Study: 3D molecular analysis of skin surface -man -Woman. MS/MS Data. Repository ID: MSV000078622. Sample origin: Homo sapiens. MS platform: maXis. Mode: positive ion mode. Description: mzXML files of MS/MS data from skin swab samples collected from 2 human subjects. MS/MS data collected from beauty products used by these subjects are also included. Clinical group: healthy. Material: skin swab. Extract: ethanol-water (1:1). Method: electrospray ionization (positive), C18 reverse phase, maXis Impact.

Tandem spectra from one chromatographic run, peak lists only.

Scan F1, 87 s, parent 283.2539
ProductMz	I
167.148	1000
190.023	1000
281.099	962
263.229	943
208.143	906
135.111	830
221.050	830
215.026	812
164.989	773
265.248	717
247.249	698
265.167	698
239.020	660
238.882	642
249.284	604
193.044	585
177.060	566
188.982	472

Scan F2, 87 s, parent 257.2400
ProductMz	I
97.102	1000
166.989	772
153.127	729
119.085	715
212.106	700
213.916	672
131.002	643
215.201	629
241.027	629
195.107	600
128.060	586
239.145	586
228.070	529
99.080	514
209.048	457
141.919	229

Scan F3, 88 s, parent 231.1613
ProductMz	I
132.105	1000
229.217	805
146.048	779
182.933	740
183.115	728
112.968	702
158.962	675
178.126	675
190.965	649
113.970	637
178.075	611
229.011	611
165.992	572
229.156	572
149.098	546
229.132	546
166.067	533
189.957	533

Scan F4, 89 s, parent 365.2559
ProductMz	I
102.090	1000
161.134	685
232.148	666
152.107	648
204.072	611
303.121	592
274.816	500
160.130	259

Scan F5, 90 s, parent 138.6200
ProductMz	I
111.108	1000
117.965	870
129.116	870
117.016	815
123.043	778
121.971	630

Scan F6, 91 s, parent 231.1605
ProductMz	I
208.979	1000
229.026	1000
213.161	967
180.126	917
188.206	883
75.046	800
106.034	784
157.982	750
185.993	750
190.061	700
150.929	683
132.103	650
192.978	650
189.124	634
113.966	583
185.166	583
158.992	567
196.042	550

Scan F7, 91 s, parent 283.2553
ProductMz	I
177.163	1000
221.082	919
234.982	903
86.109	839
223.089	823
279.018	823
127.968	742
239.026	709
281.186	709
221.026	661
164.925	645
117.095	629
225.110	613
243.235	581
246.942	452
167.140	306
135.063	226

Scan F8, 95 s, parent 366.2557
ProductMz	I
347.335	1000
232.158	888
307.147	796
305.023	778
161.139	722
285.276	722
142.127	703
132.075	685
273.100	629
149.009	611
309.044	611
215.768	592
341.386	556
281.113	463
218.051	370
273.761	93

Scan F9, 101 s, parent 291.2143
ProductMz	I
160.134	1000
142.125	152
185.152	135
113.008	130
119.048	125
144.975	125
274.221	122
122.940	114
149.899	114
289.123	114
246.096	106
273.213	106
240.175	103
105.037	98
219.983	98
96.079	95
196.918	95
114.075	92

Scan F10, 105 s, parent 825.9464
ProductMz	I
358.879	1000
517.861	927
381.198	800
736.994	800
261.914	709
245.890	691
584.919	691
469.840	673
667.777	673
349.981	636
146.823	600
461.116	600
762.703	582
337.902	545
377.906	509
463.019	491
333.912	473
381.886	436

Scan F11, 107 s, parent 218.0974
ProductMz	I
144.079	1000
183.100	937
171.006	781
145.082	734
114.074	687
140.986	640
170.980	625
199.046	578
127.074	562
178.009	531
99.078	500
139.039	500
168.918	359
102.969	203
177.012	203

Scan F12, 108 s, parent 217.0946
ProductMz	I
144.081	1000
174.992	716
157.043	650
118.094	410
182.094	388
199.091	358
145.085	329
177.002	321
154.987	306
198.922	306
215.134	306
128.983	284
143.078	284
190.050	284
128.954	261
215.169	246
170.156	209

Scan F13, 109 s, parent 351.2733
ProductMz	I
281.019	1000
259.023	944
313.182	830
349.196	811
160.135	774
218.869	755
295.301	755
348.906	755
218.172	698
290.004	679
296.896	679
349.263	642
270.927	623
298.920	604
164.920	566
331.259	547
338.894	528
314.910	490

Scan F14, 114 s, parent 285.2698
ProductMz	I
244.932	1000
203.089	951
268.167	919
163.154	869
256.113	869
223.084	853
168.168	836
228.160	836
112.028	820
173.152	820
283.269	820
224.096	804
257.252	738
228.130	722
243.229	722
283.155	722
148.082	705
199.178	705

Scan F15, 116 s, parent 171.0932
ProductMz	I
112.047	1000
113.010	963
111.009	815
126.955	815
153.988	722
148.016	667
169.055	630
152.070	574

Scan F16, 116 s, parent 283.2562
ProductMz	I
281.133	1000
265.163	621
221.034	609
223.096	586
245.082	586
239.063	540
112.026	506
220.967	506
122.054	494
215.204	482
157.120	471
283.255	471
226.090	460
241.021	448
246.923	437
125.092	425
265.141	425
209.186	414

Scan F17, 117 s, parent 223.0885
ProductMz	I
124.088	1000
141.960	1000
161.093	952
182.969	714
109.101	698
221.082	571
114.954	539
183.960	492
220.760	95

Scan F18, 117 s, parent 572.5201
ProductMz	I
526.490	1000
319.919	532
545.616	514
569.115	504
391.071	459
497.407	449
529.455	440
478.993	431
251.012	404
354.024	367
223.099	358
299.863	339
527.008	330
229.008	321
515.920	321
545.960	321
514.975	312
313.058	303

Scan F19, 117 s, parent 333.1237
ProductMz	I
248.919	1000
146.052	841
137.059	810
167.069	793
134.991	698
143.081	698
237.000	698
303.950	667
313.301	651
196.064	635
239.051	635
242.865	619
273.988	603
221.233	587
101.085	540
331.197	540
113.907	508
291.092	428

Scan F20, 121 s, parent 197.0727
ProductMz	I
195.087	1000
177.998	462
132.982	386
137.094	365
94.067	324
161.099	317
181.086	297
149.057	290
154.984	283
158.956	269
178.969	262
177.004	255
111.059	248
169.060	248
137.026	234
181.014	234
170.977	228
142.137	214

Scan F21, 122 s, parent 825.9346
ProductMz	I
488.474	1000
112.094	948
183.108	913
262.990	860
355.126	860
733.163	754
301.112	720
739.892	720
453.883	702
525.551	702
117.078	667
195.107	667
501.152	579
601.045	562
611.497	562
428.822	526
611.969	526
634.192	526

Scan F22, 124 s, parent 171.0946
ProductMz	I
171.098	1000
169.052	485
125.970	469
149.020	446
169.085	392
110.976	354
158.868	354
146.997	338
136.124	308
98.977	285
132.004	277

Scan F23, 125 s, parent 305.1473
ProductMz	I
261.003	1000
189.075	963
181.070	927
205.094	891
258.847	872
137.058	836
188.067	836
271.074	800
138.062	745
122.039	727
271.136	673
245.110	582
183.106	563
209.055	563
137.017	545
250.057	545
303.114	454
129.105	436

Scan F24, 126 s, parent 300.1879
ProductMz	I
283.176	1000
257.248	759
137.060	562
240.244	370
257.708	352
197.133	346
195.073	340
191.174	327
239.237	321
225.122	309
171.112	296
297.233	271
298.039	259
153.068	247
223.051	247
115.039	241
284.174	235
287.070	235

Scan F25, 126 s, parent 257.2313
ProductMz	I
255.123	1000
250.133	807
251.046	742
131.000	726
138.067	726
253.135	693
166.986	678
196.103	661
199.096	661
227.100	661
125.094	613
196.971	581
239.148	581
158.102	516
255.270	516
198.213	387
212.884	387

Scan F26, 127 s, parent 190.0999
ProductMz	I
144.103	1000
172.097	637
187.998	460
168.021	442
175.116	425
149.970	416
162.973	416
170.977	416
108.945	398
139.982	389
144.967	363
125.058	336
141.957	336
165.979	336
132.959	319
144.192	133
144.144	89

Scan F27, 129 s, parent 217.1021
ProductMz	I
217.105	1000
131.839	275
184.138	238
173.959	233
215.049	218
192.997	212
141.067	197
174.998	187
145.082	166
183.100	161
160.130	135
151.058	130
172.030	130

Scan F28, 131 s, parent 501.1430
ProductMz	I
478.493	1000
499.256	1000
238.922	968
397.068	968
328.130	936
498.278	919
481.947	855
169.032	823
160.148	758
350.126	758
405.972	742
363.003	709
334.924	693
496.020	693
235.929	662
401.258	662
441.308	662
496.175	662

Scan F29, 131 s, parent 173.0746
ProductMz	I
171.101	1000
151.041	420
173.078	397
132.003	374
171.074	366
159.079	351
150.015	313
139.060	305
126.950	282
155.970	275
152.965	244

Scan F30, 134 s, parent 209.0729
ProductMz	I
191.056	1000
115.033	817
207.106	750
94.098	684
149.067	684
164.001	667
151.031	617
192.997	600
186.039	300
152.881	217

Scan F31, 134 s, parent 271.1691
ProductMz	I
182.097	1000
209.087	524
191.100	390
244.161	348
167.072	323
115.037	317
211.131	311
142.045	305
241.095	305
269.103	287
91.093	281
184.057	268
216.060	262
159.082	256
108.048	250
133.083	238
185.066	232
202.058	232

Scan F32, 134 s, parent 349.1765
ProductMz	I
185.082	1000
186.086	318
153.055	253
209.042	238
100.129	222
189.050	218
305.104	215
243.024	211
142.090	199
95.054	195
275.142	195
332.702	184
110.043	176
181.049	176
347.184	176
347.291	176
247.023	172
126.071	169

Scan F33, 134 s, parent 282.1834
ProductMz	I
263.086	1000
263.223	737
279.696	737
247.127	675
262.142	637
265.137	625
223.129	613
259.065	613
149.021	563
173.155	563
131.002	550
223.096	537
251.087	537
112.026	500
237.012	487
268.067	475
123.046	450
221.029	425

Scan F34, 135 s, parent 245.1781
ProductMz	I
197.127	1000
228.123	764
243.127	581
205.116	570
211.032	548
129.067	538
95.050	516
193.061	495
114.056	484
173.944	484
133.111	441
185.077	441
154.008	409
186.017	376
228.000	344
160.975	333
243.229	280
226.968	215

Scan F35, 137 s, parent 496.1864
ProductMz	I
185.083	1000
209.076	699
144.984	650
110.041	592
178.086	583
281.098	515
391.677	515
375.874	505
153.073	495
493.170	495
355.152	427
486.282	427
293.099	408
227.091	388
239.069	388
125.058	379
152.026	379
153.055	379

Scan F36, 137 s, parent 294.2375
ProductMz	I
160.133	1000
111.034	260
164.146	236
252.079	231
204.146	223
288.832	223
160.052	219
142.119	211
192.155	211
205.039	211
251.015	194
162.073	190
180.110	190
159.117	182
274.067	178
161.131	174
292.239	169
235.132	161

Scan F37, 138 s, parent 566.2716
ProductMz	I
563.995	1000
550.009	938
403.227	924
193.053	892
386.081	739
538.334	739
251.094	723
373.120	708
478.071	677
317.100	646
332.176	646
347.187	646
268.127	615
321.088	615
456.720	615
439.066	600
461.248	600
126.064	585

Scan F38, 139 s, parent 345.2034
ProductMz	I
327.204	1000
246.147	790
214.119	704
153.058	617
215.104	601
185.082	593
133.086	473
282.184	391
187.106	387
154.063	300
328.191	296
257.248	263
182.207	259
124.052	251
304.058	239
170.078	222
155.032	214
118.014	206

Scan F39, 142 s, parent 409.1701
ProductMz	I
169.107	1000
131.064	833
111.081	803
319.087	803
244.139	742
102.856	667
388.211	651
407.152	636
377.117	621
377.194	621
145.106	591
239.051	561
348.909	561
134.965	545
321.959	515
388.965	515
303.128	500
179.886	485

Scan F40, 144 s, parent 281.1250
ProductMz	I
177.117	1000
265.152	418
120.081	404
181.102	397
133.089	384
187.971	384
195.107	363
123.046	356
188.987	356
279.120	356
152.078	288
224.173	281
198.053	274
96.866	260
177.057	247
241.067	247
263.139	247
132.102	233

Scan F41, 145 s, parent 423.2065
ProductMz	I
392.402	1000
150.875	760
209.025	760
359.199	760
350.178	718
371.036	718
136.075	676
232.060	676
229.216	648
296.167	648
325.073	648
235.150	634
177.089	620
209.077	620
377.210	620
189.121	605
219.175	605
264.218	605

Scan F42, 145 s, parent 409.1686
ProductMz	I
362.101	1000
392.355	938
123.043	907
329.212	907
315.871	813
375.156	781
317.131	766
357.195	766
407.031	766
278.168	703
121.039	656
392.099	641
407.296	641
106.048	625
232.157	625
318.068	625
166.082	610
341.104	610

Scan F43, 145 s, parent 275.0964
ProductMz	I
202.083	1000
226.126	404
256.193	374
156.082	361
128.972	337
129.073	331
159.094	319
158.064	313
118.077	307
158.099	307
202.115	307
232.111	307
142.064	301
188.077	295
183.078	277
203.090	277
191.045	271
215.041	271

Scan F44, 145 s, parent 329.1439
ProductMz	I
136.080	1000
285.278	773
197.091	664
137.061	641
286.096	438
311.144	438
178.961	391
268.260	383
137.131	375
213.000	375
178.139	367
183.116	367
327.230	367
314.292	359
250.164	344
283.282	328
130.050	320
200.058	305

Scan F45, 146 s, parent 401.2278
ProductMz	I
401.234	1000
341.055	565
389.868	565
385.850	530
399.092	513
224.066	469
340.298	461
356.087	452
215.160	443
357.112	443
346.860	426
399.200	426
118.842	417
203.140	400
381.182	383
200.156	374
281.139	374
169.044	365

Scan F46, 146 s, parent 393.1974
ProductMz	I
149.023	1000
329.172	805
332.248	767
309.156	727
136.082	701
250.092	701
96.861	688
197.055	637
107.086	624
369.990	624
102.849	610
216.084	597
369.194	585
266.127	572
375.191	572
279.158	558
302.952	558
83.096	545

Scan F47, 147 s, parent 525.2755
ProductMz	I
467.147	1000
215.032	800
523.769	760
410.741	747
460.107	747
231.048	734
506.333	720
213.073	693
267.118	667
514.764	626
107.049	600
184.101	600
493.169	587
516.087	587
446.860	573
509.445	546
127.087	533
275.096	533

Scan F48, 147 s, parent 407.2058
ProductMz	I
404.906	1000
160.077	982
158.089	909
382.204	891
207.091	873
404.134	873
141.055	818
371.162	818
383.104	818
268.085	800
202.115	764
110.020	746
177.052	727
371.251	727
247.133	709
387.279	709
255.261	691
345.217	691

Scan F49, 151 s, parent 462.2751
ProductMz	I
445.261	1000
272.035	345
265.146	335
323.092	335
427.234	305
163.077	291
334.138	281
357.222	276
133.086	261
460.280	256
317.132	241
221.044	232
120.079	227
161.063	227
191.072	217
133.028	207
327.192	207
169.845	202

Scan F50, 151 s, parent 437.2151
ProductMz	I
400.131	1000
212.054	984
263.174	933
207.122	900
422.909	900
341.265	867
346.916	833
221.121	800
329.089	783
420.176	767
229.123	750
240.009	750
180.073	717
193.047	700
233.086	667
268.861	667
375.026	667
169.021	650

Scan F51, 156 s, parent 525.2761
ProductMz	I
201.002	1000
110.074	947
191.777	930
479.765	912
265.095	877
201.120	860
414.205	860
522.959	860
211.119	825
219.107	825
140.038	807
523.733	807
175.989	789
281.149	789
405.154	789
510.281	772
214.073	737
446.289	737

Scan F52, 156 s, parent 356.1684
ProductMz	I
270.786	1000
354.196	902
152.114	852
246.155	852
164.075	836
311.125	836
346.787	836
256.075	820
164.920	803
305.103	787
143.118	771
179.089	771
239.097	754
142.047	722
228.975	722
353.182	722
322.663	705
138.079	639

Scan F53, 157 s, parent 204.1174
ProductMz	I
158.117	1000
204.121	635
159.120	521
117.061	378
102.056	324
133.102	311
157.053	304
186.119	304
125.134	291
163.021	263
175.114	263
141.959	257
95.083	230
145.927	209
170.177	155
130.084	149
149.108	142
120.075	61

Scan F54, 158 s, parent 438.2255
ProductMz	I
170.006	1000
298.806	913
293.126	797
266.075	739
215.102	725
235.085	725
421.176	725
232.894	667
436.241	652
129.101	638
207.093	638
229.114	638
235.066	638
292.126	638
430.708	638
253.087	609
221.071	594
400.103	594

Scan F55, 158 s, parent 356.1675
ProductMz	I
292.987	1000
331.263	771
111.083	721
291.752	721
311.090	705
311.220	705
101.045	689
129.096	672
323.210	656
275.165	640
340.269	607
161.010	590
192.994	590
298.143	558
233.070	541
297.123	541
180.097	524
311.132	524

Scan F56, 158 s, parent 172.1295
ProductMz	I
154.125	1000
152.063	756
112.016	646
157.090	646
119.885	622
153.894	622
160.060	610
146.072	537
162.212	488
146.994	476
114.053	463
130.036	463
131.002	463
166.046	390
153.088	366
115.004	317

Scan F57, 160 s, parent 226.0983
ProductMz	I
113.025	1000
208.083	877
183.071	846
181.006	800
105.069	754
151.112	754
209.122	754
207.134	692
200.971	677
121.102	646
114.019	631
149.062	600
166.005	600
211.024	584
179.998	554
135.079	538
149.111	523
113.962	508

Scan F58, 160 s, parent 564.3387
ProductMz	I
561.215	1000
133.087	975
555.736	810
129.103	721
385.132	721
508.956	709
524.221	709
124.834	696
157.128	684
431.196	671
214.114	658
386.179	658
561.545	658
123.042	633
217.085	620
418.098	620
518.183	620
134.089	608

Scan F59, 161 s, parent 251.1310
ProductMz	I
191.108	1000
249.115	737
231.130	464
189.092	314
231.082	309
157.098	278
202.090	258
211.021	247
175.074	242
213.113	242
97.994	237
120.055	237
189.053	237
129.071	227
140.097	227
177.063	227
192.114	222
185.128	217

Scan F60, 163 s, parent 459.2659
ProductMz	I
133.087	1000
177.110	814
221.133	804
432.084	732
440.051	701
415.249	659
320.105	649
371.051	649
426.243	618
161.192	598
439.028	577
456.928	546
236.131	536
363.037	526
129.098	505
153.803	495
327.192	464
377.399	464
